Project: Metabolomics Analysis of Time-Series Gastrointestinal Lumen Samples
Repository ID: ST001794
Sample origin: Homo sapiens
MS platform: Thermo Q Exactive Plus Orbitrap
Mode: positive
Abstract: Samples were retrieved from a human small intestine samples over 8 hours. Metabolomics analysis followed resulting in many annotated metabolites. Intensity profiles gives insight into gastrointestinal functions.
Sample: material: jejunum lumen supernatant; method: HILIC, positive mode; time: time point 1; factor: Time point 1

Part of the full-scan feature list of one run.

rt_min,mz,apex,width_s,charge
6.44,214.0358,4.2e5,1,-
6.45,144.9825,1.4e6,8,-
6.45,92.0371,2.4e5,1,-
6.45,198.1772,1.9e5,3,-
6.45,60.0447,8.1e5,5,1
6.45,88.1123,6.4e5,2,-
6.45,263.1433,1.4e5,3,-
6.46,84.0810,1.5e5,5,-
6.47,88.1123,7.1e5,3,1
6.47,428.2190,1.8e5,2,-
6.47,100.0776,1.6e5,13,-
6.48,83.0605,1.6e6,4,-
6.48,102.1280,8.9e5,2,-
6.48,139.1233,8.1e5,15,-
6.48,111.0919,1.2e6,4,-
6.48,447.2613,4.0e5,3,1
6.48,60.0641,2.7e5,13,-
6.49,113.1076,8.0e5,3,-
6.49,89.0599,1.4e5,29,-
6.50,218.1393,4.1e5,3,1
6.51,142.0041,2.0e5,24,-
6.51,78.0420,1.6e5,5,-
6.51,113.1075,8.5e5,1,-
6.51,214.0321,6.5e5,9,1
6.51,214.1511,2.8e5,3,-
6.52,122.0967,1.7e6,3,-
6.52,139.1233,9.2e5,2,-
6.52,102.1280,9.0e5,3,-
6.53,328.2239,9.0e5,3,1
6.53,60.0447,7.1e5,4,-
6.53,214.1464,6.5e5,9,1
6.53,142.9967,1.5e5,25,-
6.54,83.0605,1.4e6,10,-
6.54,80.0496,1.7e5,13,-
6.54,141.1390,1.6e5,12,-
6.55,657.3047,4.5e5,2,1
6.55,115.1232,3.9e5,17,-
6.55,214.0367,3.1e5,2,-
6.55,75.0999,3.1e5,4,-
6.55,212.0925,2.8e5,3,-
6.55,377.1078,2.8e5,3,-
6.55,291.1057,2.4e5,3,-
6.55,428.2189,1.8e5,2,-
6.55,679.2868,1.5e5,2,-
6.56,111.0919,1.5e6,5,-
6.56,214.1021,9.7e5,12,-
6.56,88.1122,6.1e5,1,-
6.56,387.1770,4.6e5,9,-
6.56,246.0589,3.1e5,5,-
6.57,122.0967,1.6e6,9,-
6.57,60.0447,6.8e5,5,1
6.58,389.2194,2.1e5,3,-
6.59,226.2174,1.7e5,34,-
6.60,152.0570,1.3e6,1,1
6.60,102.1279,8.4e5,5,-
6.61,111.0919,1.7e6,4,-
6.61,164.1286,1.6e5,3,-
6.61,196.0950,1.5e5,2,-
6.61,316.2239,5.6e5,2,1
6.61,144.1023,5.0e5,3,-
6.61,174.0391,2.8e5,3,-
6.61,180.1024,2.1e5,4,-
6.61,338.2058,1.7e5,2,-
6.62,72.0809,3.2e5,22,-
6.62,214.0807,1.4e6,13,-
6.62,423.2038,3.7e5,2,1
6.62,198.1773,2.4e5,11,-
6.62,196.1610,1.5e5,3,-
6.63,346.2344,1.8e5,3,-
6.64,213.2280,1.4e5,9,-
6.64,355.1120,5.3e5,3,1
6.64,214.1503,4.5e5,6,-
6.64,103.9558,2.1e5,18,-
6.64,378.1884,1.3e5,3,-
6.65,145.1339,8.7e5,2,1
6.66,252.0346,2.9e5,3,-
6.66,274.0167,2.6e5,3,-
6.66,60.0447,6.5e5,2,-
6.67,88.1123,6.0e5,2,-
6.67,214.0643,1.5e5,6,-
6.67,77.0386,1.9e6,15,-
6.67,102.1280,8.6e5,5,-
6.67,214.0341,6.3e5,5,-
6.68,60.0447,5.5e5,2,-
6.68,142.0041,1.7e5,5,-
6.69,198.1774,2.2e5,9,-
6.69,214.0711,3.0e5,26,-
6.69,362.2083,2.7e5,2,1
6.70,150.1129,1.2e6,3,1
6.71,214.1465,6.2e5,3,1
6.71,196.1616,1.5e5,3,-
6.71,111.0921,1.9e6,2,-
6.71,214.0362,3.3e5,1,-
6.71,338.2058,2.0e5,3,1
6.71,78.0421,1.7e5,11,-
6.71,214.9533,1.6e5,2,-
6.71,213.2323,1.5e5,2,-
6.71,316.2239,6.4e5,3,1
6.73,414.2033,2.5e5,3,1
6.74,88.1123,6.7e5,3,1
6.74,353.0963,4.3e5,3,1
6.74,214.1446,4.0e5,2,-
6.74,230.1869,3.2e5,3,-
6.74,376.1724,2.6e5,2,-
6.74,524.2551,1.6e5,2,-
6.75,102.1280,9.5e5,3,-
6.76,302.2081,2.6e5,2,-
6.77,115.1233,5.5e5,13,-
6.77,101.0793,4.5e5,5,-
6.77,142.0041,1.9e5,6,-
6.77,78.0421,1.6e5,2,-
6.77,60.0447,5.5e5,2,-
6.78,214.1481,5.9e5,9,-
6.78,214.1058,3.9e5,26,-
6.78,100.1123,3.1e5,17,-
6.78,160.1812,2.1e5,9,-
6.78,214.0676,1.5e5,28,-
6.79,88.1123,6.5e5,7,-
6.79,72.0810,4.5e5,9,-
6.79,214.1447,4.0e5,1,-
6.79,473.1277,1.6e5,6,-
6.81,231.1710,2.9e5,4,-
6.81,214.1510,2.7e5,3,-
6.81,115.1232,6.0e5,2,1
6.81,117.1389,1.8e5,11,-
6.82,60.0447,5.8e5,4,-
6.82,163.1332,9.8e5,20,-
6.82,453.2142,3.1e5,2,-
6.84,338.2059,1.9e5,2,-
6.84,382.2012,1.5e5,2,-
6.84,78.0421,1.5e5,5,-
6.84,316.2239,9.9e5,2,1
6.84,115.1232,7.7e5,2,-
6.84,80.9480,4.5e5,16,-
6.84,269.1349,3.4e5,2,-
6.84,289.9391,1.4e5,1,-
6.84,158.0302,1.4e5,4,-
6.84,82.9450,1.4e5,10,-
6.84,496.2041,1.3e5,2,-
6.85,122.0967,6.0e5,5,-
6.85,376.1726,2.5e5,2,-
6.85,122.0814,1.8e5,2,-
6.85,214.1449,5.0e5,1,-
6.85,399.2613,2.2e5,2,-
6.85,206.0668,1.6e5,7,-
6.85,302.2081,1.3e5,2,-
6.86,83.0605,8.2e5,4,-
6.86,331.1142,1.9e5,2,-
6.86,105.0450,1.8e5,8,-
6.86,214.0361,3.9e5,2,-
6.86,348.1412,1.9e5,2,-
6.87,336.1925,6.8e5,2,1
6.87,711.0711,2.3e5,4,-
6.87,295.1661,2.2e5,2,-
6.88,114.0916,4.9e5,35,1
6.88,715.0657,2.1e5,4,-
6.88,142.0041,1.7e5,6,-
6.88,338.3427,1.7e5,4,-
6.88,214.0642,1.4e5,12,-
6.88,141.1390,3.7e5,17,-
6.89,713.0686,2.7e5,4,-
6.89,198.1772,1.9e5,9,-
6.90,332.2188,4.9e5,2,1
6.90,214.0296,3.5e5,3,-
6.91,84.9114,1.0e6,1,-
6.91,88.1123,6.7e5,5,-
6.91,214.0330,5.8e5,19,-
6.91,263.1432,3.0e5,2,-
6.91,77.0387,1.8e6,6,1
6.91,102.1280,1.1e6,3,-
6.91,72.0809,4.8e5,2,-
6.91,140.1267,1.8e5,14,-
6.91,375.2036,1.6e5,3,-
6.91,214.1126,1.4e5,5,-
6.91,60.0641,1.4e5,7,-
6.92,86.9088,4.2e5,3,-
6.92,80.9480,3.6e5,4,-
6.93,158.1180,1.3e6,3,1
6.93,84.9115,9.8e5,3,-
6.93,417.2717,4.8e5,3,1
6.93,383.4005,1.6e5,4,-
6.93,289.9391,1.5e5,3,-
6.93,82.9450,1.5e5,4,-
6.94,269.1350,5.7e5,2,-
6.94,496.2039,2.0e5,2,-
6.94,127.1000,1.4e5,2,-
6.94,336.1925,6.1e5,3,1
6.94,395.2665,1.6e5,1,-
6.95,350.2084,1.1e6,3,1
6.95,372.1900,1.8e5,2,-
6.95,80.0496,1.8e5,28,-
6.97,115.1232,1.0e6,8,-
6.97,387.1770,5.0e5,7,-
6.97,101.0793,4.6e5,11,-
6.97,431.3852,3.2e5,7,-
6.97,390.1017,2.1e5,3,-
6.97,205.0978,1.7e5,3,-
6.97,257.1118,3.8e5,3,-
6.97,211.1354,2.7e5,3,-
6.97,425.2892,1.6e5,2,-
6.97,200.0744,1.6e5,20,-
6.98,102.1280,1.2e6,4,-
6.98,196.1216,8.1e5,3,1
6.98,194.1088,7.9e5,3,-
6.98,72.0810,5.5e5,3,-
6.98,235.1298,4.7e5,3,-
6.99,131.1182,1.7e6,3,1
6.99,83.0605,6.5e5,12,-
6.99,316.2238,3.8e5,3,-
6.99,251.1040,1.9e5,3,-
6.99,419.2297,1.6e5,2,-
6.99,166.0867,1.6e6,3,1
6.99,77.0388,1.4e6,12,-
6.99,114.0916,8.4e5,7,1
6.99,438.2720,5.4e5,2,-
6.99,120.0811,4.6e5,3,-
6.99,424.2562,4.1e5,2,1
6.99,425.2766,3.9e5,2,1
6.99,473.1275,2.5e5,3,-
6.99,246.0591,1.4e5,3,-
7.00,173.1307,1.7e6,2,-
7.00,402.2009,9.6e5,2,1
7.00,127.1250,7.0e5,2,-
7.00,418.1750,2.1e5,3,1
7.00,109.0921,1.8e5,2,-
7.00,89.1075,1.4e5,6,-
7.01,146.9807,3.6e5,33,-
7.01,332.2187,3.3e5,2,-
7.01,218.1011,3.0e5,2,-
7.01,382.2013,1.9e5,7,-
7.02,163.1332,9.6e5,25,-
7.02,144.9825,7.2e5,29,-
7.02,88.1123,6.1e5,4,-
7.02,72.0809,5.3e5,3,-
7.02,147.0768,3.4e5,3,-
7.04,112.8960,7.9e5,2,-
7.04,250.0487,2.0e5,2,-
7.04,114.8930,1.7e5,2,-
7.05,280.8191,2.5e5,2,-
7.05,274.8739,1.9e5,2,-
7.05,282.8166,1.6e5,2,-
7.05,115.1232,1.1e6,7,-
7.05,152.0710,4.2e5,3,-
7.05,192.1233,1.8e5,4,-
7.06,346.2345,3.0e5,3,1
7.07,712.6539,2.4e5,4,-
7.08,794.6173,2.4e5,4,1
7.08,374.8094,5.5e5,6,-
7.08,214.1461,5.2e5,7,-
7.08,234.1260,2.8e5,4,-
7.08,214.0371,2.0e5,3,-
7.09,118.0654,2.0e6,3,-
7.09,206.8865,1.4e6,6,-
7.09,542.7328,7.8e5,5,1
7.09,156.0425,7.1e5,5,-
7.09,460.7691,3.9e5,5,-
7.09,189.0528,3.8e5,5,-
7.09,626.6943,3.5e5,5,-
7.09,208.8849,3.5e5,5,-
7.09,214.1092,2.4e5,26,-
7.09,628.6923,1.9e5,5,-
7.09,198.1773,1.8e5,3,-
7.09,878.5775,1.4e5,4,1
7.10,458.7710,8.5e5,5,-
7.10,710.6555,2.7e5,4,1
7.10,530.3309,2.2e5,2,-
7.10,302.2081,1.8e5,2,-
7.11,263.1397,2.9e5,2,-
7.11,376.8076,1.8e5,6,-
7.12,102.1280,1.3e6,4,-
7.12,132.1022,3.5e5,3,-
7.12,106.0865,2.2e5,3,-
7.12,86.0966,1.8e5,3,-
7.12,444.2825,1.3e5,2,-
7.13,141.1588,1.2e6,3,-
7.13,214.0344,5.3e5,4,-
7.13,386.0002,2.5e5,2,-
7.14,218.0770,1.3e6,3,1
7.14,72.0810,6.3e5,11,-
7.14,95.1532,3.8e5,3,-
7.14,302.0385,3.1e5,2,-
7.14,469.9616,1.7e5,2,-
7.15,144.1022,1.3e6,2,1
7.15,280.8192,2.2e5,4,-
7.15,472.1459,1.8e5,2,-
7.15,105.0450,1.7e5,23,-
7.15,434.1897,1.4e5,2,-
7.16,214.1500,5.1e5,9,-
7.16,274.8741,2.3e5,4,-
7.17,115.1233,1.3e6,7,-
7.17,112.8959,5.5e5,3,-
7.18,88.1123,6.6e5,6,-
7.19,198.1773,1.8e5,5,-
7.19,112.0953,2.5e5,40,-
7.19,114.8929,1.4e5,6,-
7.20,102.1280,1.4e6,4,-
7.21,83.0605,5.9e5,2,-
7.21,229.1554,1.5e5,2,-
7.21,118.0654,2.1e6,8,-
7.21,449.2405,1.7e5,2,-
7.21,231.0385,1.5e5,3,-
7.23,74.0989,4.6e5,4,-
7.25,293.0642,2.2e5,3,-
7.25,114.0916,5.3e5,9,-
7.26,115.1233,1.5e6,7,-
7.26,206.1362,4.3e5,3,-
7.26,336.1925,2.6e5,3,-
7.26,85.0286,2.0e5,3,-
7.27,118.0654,2.1e6,4,-
7.27,72.0810,7.2e5,9,-
7.27,130.0865,2.8e5,3,-
7.27,186.1131,2.1e5,3,-
7.28,126.1369,1.2e6,2,-
7.29,171.1805,1.5e5,3,-
7.29,431.3855,1.5e5,6,-
7.30,185.1963,1.3e6,4,-
7.30,128.1403,5.6e5,3,-
7.30,149.1250,4.7e5,3,-
7.30,165.0990,3.7e5,3,-
7.30,64.1032,2.9e5,3,-
7.30,66.1156,1.6e5,3,-
7.31,132.1022,2.0e5,4,-
7.31,214.1091,1.9e5,19,-
7.31,86.0966,1.4e5,2,-
7.31,141.1587,7.9e5,3,-
7.31,214.0314,5.6e5,2,-
7.31,277.0902,4.8e5,2,-
7.31,202.1030,1.6e5,2,-
7.32,186.1291,5.5e5,3,-
7.32,115.0869,1.9e5,3,-
7.33,214.1499,4.1e5,2,-
7.34,430.1982,1.9e5,2,-
7.34,88.1123,7.2e5,9,-
7.34,100.1123,6.0e5,34,-
7.34,449.2440,2.7e5,3,-
7.34,393.2141,1.4e5,2,-
7.36,318.2031,3.3e5,3,-
7.37,144.1023,1.8e6,2,1
7.37,347.0958,1.4e6,3,1
7.37,116.1073,1.0e6,29,-
7.37,72.0810,7.4e5,6,1
7.37,363.0696,5.1e5,3,1
7.37,70.0653,4.3e5,17,-
7.37,87.0919,3.4e5,52,-
7.37,342.1405,3.1e5,2,-
7.37,370.1717,2.7e5,3,-
7.37,214.0711,2.1e5,15,-
7.37,196.1555,1.3e5,20,-
7.37,75.0999,1.9e6,4,-
7.37,62.0604,4.7e5,3,-
7.37,98.0967,3.5e5,33,-
7.38,102.1280,1.4e6,24,-
7.39,127.1431,2.1e6,3,-
7.39,129.1216,9.4e5,1,-
7.39,75.1000,1.8e6,1,-
7.40,118.0654,2.1e6,5,-
7.40,214.1125,1.4e5,3,-
7.40,236.9394,1.3e5,12,-
7.41,83.0605,5.5e5,13,-
7.42,75.0999,2.1e6,5,-
7.42,112.0952,4.0e5,7,-
7.43,117.1389,4.7e5,24,-
7.43,381.8704,1.3e5,9,-
7.44,300.1926,1.9e5,5,-
7.44,277.0902,1.4e5,5,-
7.45,115.1233,1.8e6,14,-
7.45,88.1123,7.4e5,4,-
7.45,114.0916,6.1e5,19,-
7.45,69.0450,2.0e5,9,-
7.45,80.9480,1.7e5,12,-
7.45,184.9862,1.5e5,17,-
7.45,162.9073,1.5e5,15,-
7.47,332.2188,2.2e5,4,-
7.47,80.0496,2.1e5,14,-
7.47,75.0999,2.1e6,5,-
7.48,214.1514,1.6e5,4,-
7.49,118.0654,1.9e6,5,-
7.50,363.0696,2.4e5,3,-
7.51,214.0355,3.7e5,4,-
7.51,88.1123,7.4e5,8,-
7.52,75.1000,2.0e6,1,-
7.53,74.1081,3.6e5,9,-
7.53,214.0293,2.5e5,7,-
7.53,118.0653,1.7e6,2,-
7.53,176.0112,5.0e5,3,-
7.53,92.0497,2.0e5,2,-
7.53,141.0739,1.7e5,3,-
7.53,137.0475,1.5e5,3,-
7.53,390.1016,1.5e5,4,-
7.54,75.0999,2.1e6,2,-
7.54,139.0523,1.6e6,3,-
7.54,196.1086,7.3e5,3,-
7.54,93.0574,4.6e5,3,-
7.54,157.1026,3.7e5,3,-
7.54,116.0473,2.9e5,3,-
7.54,275.1033,2.8e5,2,-
7.55,94.0653,4.3e5,3,-
7.55,202.0729,4.1e5,3,-
7.55,141.0824,4.1e5,3,-
7.55,137.6090,3.0e5,3,-
